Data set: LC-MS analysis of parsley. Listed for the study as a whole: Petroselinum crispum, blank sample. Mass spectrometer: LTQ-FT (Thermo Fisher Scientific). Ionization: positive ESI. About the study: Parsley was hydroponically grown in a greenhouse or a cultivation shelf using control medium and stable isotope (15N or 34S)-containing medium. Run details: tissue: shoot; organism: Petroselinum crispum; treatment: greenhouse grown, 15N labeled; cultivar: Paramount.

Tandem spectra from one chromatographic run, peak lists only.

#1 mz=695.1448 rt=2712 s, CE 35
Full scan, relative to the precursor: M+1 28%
strong (>30%): 271.0062
medium (5-30%): 609.1456 519.0580
weak (<5%): 677.1348 651.2175 501.1968 475.0684 433.0994 429.0581 313.1817

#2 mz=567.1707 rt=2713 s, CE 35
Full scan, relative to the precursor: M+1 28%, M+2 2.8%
strong (>30%): 549.1899 405.1784
medium (5-30%): 548.4512 531.4244 530.8021 521.2155 512.7383 489.3326 459.2305 435.1440 434.3143 417.0742 369.0117 315.0562 305.0665 273.0823 272.0650 271.0263

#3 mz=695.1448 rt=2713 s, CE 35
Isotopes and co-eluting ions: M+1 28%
strong (>30%): 271.0227
medium (5-30%): 609.0925 519.0889 272.0783
weak (<5%): 677.1272 651.0908 610.0504 520.0922 501.1528 475.1389 433.0787 313.2307

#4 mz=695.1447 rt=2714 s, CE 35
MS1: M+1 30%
strong (>30%): 271.0863
medium (5-30%): 609.0916 519.1303 272.0855
weak (<5%): 677.0862 651.1141 610.1017 520.1747 501.1543 475.1472 433.0539 313.1001

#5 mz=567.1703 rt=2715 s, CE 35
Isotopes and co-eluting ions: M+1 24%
strong (>30%): 549.2403 435.0731 434.1658 405.0333
medium (5-30%): 548.4350 531.2607 530.4837 521.0601 513.0432 470.7386 433.0164 416.7939 387.1132 369.2116 315.1854 273.2306 272.2089 271.0251

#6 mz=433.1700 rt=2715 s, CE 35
strong (>30%): 415.0469 397.1312 271.1378
medium (5-30%): 418.1709 404.9177 391.4777 387.4109 375.3207 319.0858 306.9576 259.1383 256.0013 225.1479 172.9655 139.1325
weak (<5%): 385.3807 201.0067 157.1250

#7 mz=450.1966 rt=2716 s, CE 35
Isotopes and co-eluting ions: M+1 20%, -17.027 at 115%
strong (>30%): 433.0136 432.3540 415.1659 166.9692
medium (5-30%): 441.2205 431.7201 420.2122 414.4855 404.2138 397.0557 379.1240 373.1516 274.9845 270.1362 225.0419 185.0498 169.1980
weak (<5%): 360.2418

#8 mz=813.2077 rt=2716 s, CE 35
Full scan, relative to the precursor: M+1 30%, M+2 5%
strong (>30%): 651.0732 519.1113 271.0712
weak (<5%): 795.2553 681.1463 565.2348 561.2249 501.1428 475.2634 433.0156 403.1447 313.1468

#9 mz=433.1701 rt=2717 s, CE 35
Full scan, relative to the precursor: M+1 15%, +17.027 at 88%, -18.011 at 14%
strong (>30%): 415.0164 397.0984 271.1276
medium (5-30%): 423.8092 418.1156 405.0902 387.1857 373.1815 329.2526 327.3323 301.0611 292.9948 276.8818 225.1154 173.0443 167.1498 139.1125
weak (<5%): 318.9491

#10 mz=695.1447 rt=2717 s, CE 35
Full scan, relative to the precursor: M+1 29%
strong (>30%): 271.1040
medium (5-30%): 609.1125 519.1150 272.2014
weak (<5%): 677.0756 651.1882 610.1721 520.1572 501.1387 475.1577 433.1116 313.1485

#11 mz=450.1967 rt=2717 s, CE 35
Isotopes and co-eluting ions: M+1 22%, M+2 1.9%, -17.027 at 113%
strong (>30%): 433.0461 432.2113 414.9727 167.0550
medium (5-30%): 440.7727 414.3241 397.2852 373.0826 287.9215 249.0266 185.0746
weak (<5%): 436.3024 404.1761 379.1167 311.7865 276.7821 240.9560 139.0479

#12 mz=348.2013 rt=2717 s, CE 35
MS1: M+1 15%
strong (>30%): 330.2220 287.9808
medium (5-30%): 331.3445 321.3524 320.3333 312.1836 301.7979 286.0904 284.8395 270.3142 267.9811 263.0775 244.2210 228.1315 186.1563 181.0217 144.9361 125.9624

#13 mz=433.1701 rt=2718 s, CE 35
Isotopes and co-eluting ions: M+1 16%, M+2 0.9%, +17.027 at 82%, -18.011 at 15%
strong (>30%): 396.9648 271.0281
medium (5-30%): 415.0898 397.9576 225.1648
weak (<5%): 411.2161 387.2274 373.2686 371.2296 367.2387 355.0906 328.7306 309.1162 259.1846 256.0271 249.2654 219.2310 185.0608

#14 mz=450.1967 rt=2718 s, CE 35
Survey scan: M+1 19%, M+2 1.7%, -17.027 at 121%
strong (>30%): 433.1217 432.4402 414.9220 167.1051
medium (5-30%): 431.4108 397.0089 373.1588 346.1298 288.1263 185.2274 168.8885
weak (<5%): 436.2605 420.1745 419.2874 406.3935 360.9059 338.9835 139.1603

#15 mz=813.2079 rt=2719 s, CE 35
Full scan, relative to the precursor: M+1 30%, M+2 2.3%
strong (>30%): 651.1023 519.1877 271.1093
medium (5-30%): 433.0924
weak (<5%): 795.0651 680.8708 565.1304 561.1322 475.1650 403.2125 313.1368

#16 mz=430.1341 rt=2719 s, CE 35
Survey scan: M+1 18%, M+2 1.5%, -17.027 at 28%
strong (>30%): 412.6514 411.3037 393.3478 386.6787
medium (5-30%): 413.4033 385.3323 377.3135 371.2428 368.2920 356.2014 340.2338 323.3478 297.3130 293.3553 207.2143 189.1581 187.1164 172.9301

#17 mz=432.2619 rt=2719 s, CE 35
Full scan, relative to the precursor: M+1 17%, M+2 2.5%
strong (>30%): 397.1051
medium (5-30%): 414.9053 225.1773
weak (<5%): 414.0387 354.9012 278.7145 234.9746 179.0935

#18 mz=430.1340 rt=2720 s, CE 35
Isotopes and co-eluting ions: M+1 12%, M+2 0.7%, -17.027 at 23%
strong (>30%): 413.1939 412.3980 394.8912 248.7664
medium (5-30%): 411.2619 376.8901 351.2293 307.3278 293.1106 275.1238 230.8944 189.1427 174.9456 133.0907
weak (<5%): 346.3163 273.1609 262.8843 205.0034

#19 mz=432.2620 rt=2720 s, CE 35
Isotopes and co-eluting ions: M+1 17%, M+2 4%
strong (>30%): 397.0613
weak (<5%): 354.8823 278.8889 266.8654 234.9688 225.1383 190.9139 178.9921

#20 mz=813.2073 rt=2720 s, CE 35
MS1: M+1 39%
strong (>30%): 651.1237 519.1008 271.0320
medium (5-30%): 433.1905
weak (<5%): 795.1183 727.0266 681.2567 633.0195 565.1187 561.1414 501.1744 475.0656 403.1912 313.2196

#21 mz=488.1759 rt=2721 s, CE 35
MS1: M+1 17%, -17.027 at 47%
strong (>30%): 470.4578
medium (5-30%): 469.4317 452.5175 444.1070 402.1537 307.0473 288.9247 162.9501
weak (<5%): 479.3675 442.5218 441.4152 401.2917 384.2411 383.2825 336.4069 279.2780 270.9114 235.1270

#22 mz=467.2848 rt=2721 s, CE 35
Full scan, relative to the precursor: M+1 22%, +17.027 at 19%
strong (>30%): 449.3230 423.3090 381.1044 305.1199
medium (5-30%): 457.6988 452.2411 448.6694 440.4558 431.1170 426.3242 325.3225 323.0476 302.8483 286.2476 285.1816 259.0495 159.0592 147.1204

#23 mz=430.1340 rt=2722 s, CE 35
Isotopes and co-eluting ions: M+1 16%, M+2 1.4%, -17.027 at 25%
strong (>30%): 394.9647 376.8686 248.9508 230.8741
medium (5-30%): 411.6816 411.0724 394.1942 376.1304 293.0872 248.2353 188.9964 126.9739
weak (<5%): 358.9514 337.0999 273.0212 213.1224 147.0310 144.9779

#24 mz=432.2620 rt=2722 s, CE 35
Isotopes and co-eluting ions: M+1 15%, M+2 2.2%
strong (>30%): 396.9529
weak (<5%): 414.4417 354.9557 278.9203 266.9142 235.1697 191.0205 179.0004

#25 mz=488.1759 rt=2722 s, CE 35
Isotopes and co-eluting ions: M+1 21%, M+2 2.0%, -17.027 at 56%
strong (>30%): 306.8591 288.7873
medium (5-30%): 479.2557 452.7437 443.3708 439.9215 434.7653 402.0880 401.4690 352.0164 307.8967 278.9589 270.9907 239.1235 234.9518 190.8349 176.9514 163.0818

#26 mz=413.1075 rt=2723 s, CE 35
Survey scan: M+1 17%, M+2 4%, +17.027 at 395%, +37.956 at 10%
strong (>30%): 395.6586 394.9807 379.2744 241.1194
medium (5-30%): 398.4099 385.0109 384.3025 383.3509 370.3058 366.2140 357.1565 356.2473 343.0382 335.2035 327.2606 267.1346 196.2484 175.1367

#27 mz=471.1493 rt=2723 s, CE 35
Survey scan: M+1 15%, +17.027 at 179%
strong (>30%): 453.2694 427.2251 223.1448 205.1057
medium (5-30%): 456.3186 452.2824 443.4963 439.2654 411.3882 390.2828 389.2805 385.2036 327.3332 309.0689 304.1952 287.0936 247.2387 179.1193

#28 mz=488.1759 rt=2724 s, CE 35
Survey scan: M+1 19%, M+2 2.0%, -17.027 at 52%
strong (>30%): 470.5373 307.0061 288.9774
medium (5-30%): 469.5107 306.3602 162.9926 146.9722
weak (<5%): 452.8604 441.5023 402.1001 323.0586 317.2543 305.1605 279.1048 270.9011 251.3162 235.0042 190.9098

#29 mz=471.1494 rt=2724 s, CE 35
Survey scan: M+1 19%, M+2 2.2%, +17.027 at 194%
strong (>30%): 427.2497 223.1326
medium (5-30%): 453.0869 443.0557 347.3695 287.2043 205.1142 179.0301
weak (<5%): 429.2562 425.1400 413.3384 410.4836 409.3178 389.3466 380.1001 371.4502 309.2085 221.1937

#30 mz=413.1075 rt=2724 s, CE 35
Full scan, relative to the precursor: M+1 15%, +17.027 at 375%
strong (>30%): 395.0779 353.2947
medium (5-30%): 398.2403 395.7010 383.2954 377.3387 376.2782 371.2421 369.4419 365.4229 357.4352 327.2888 316.8321 300.8394 272.2052 216.9358 173.1283
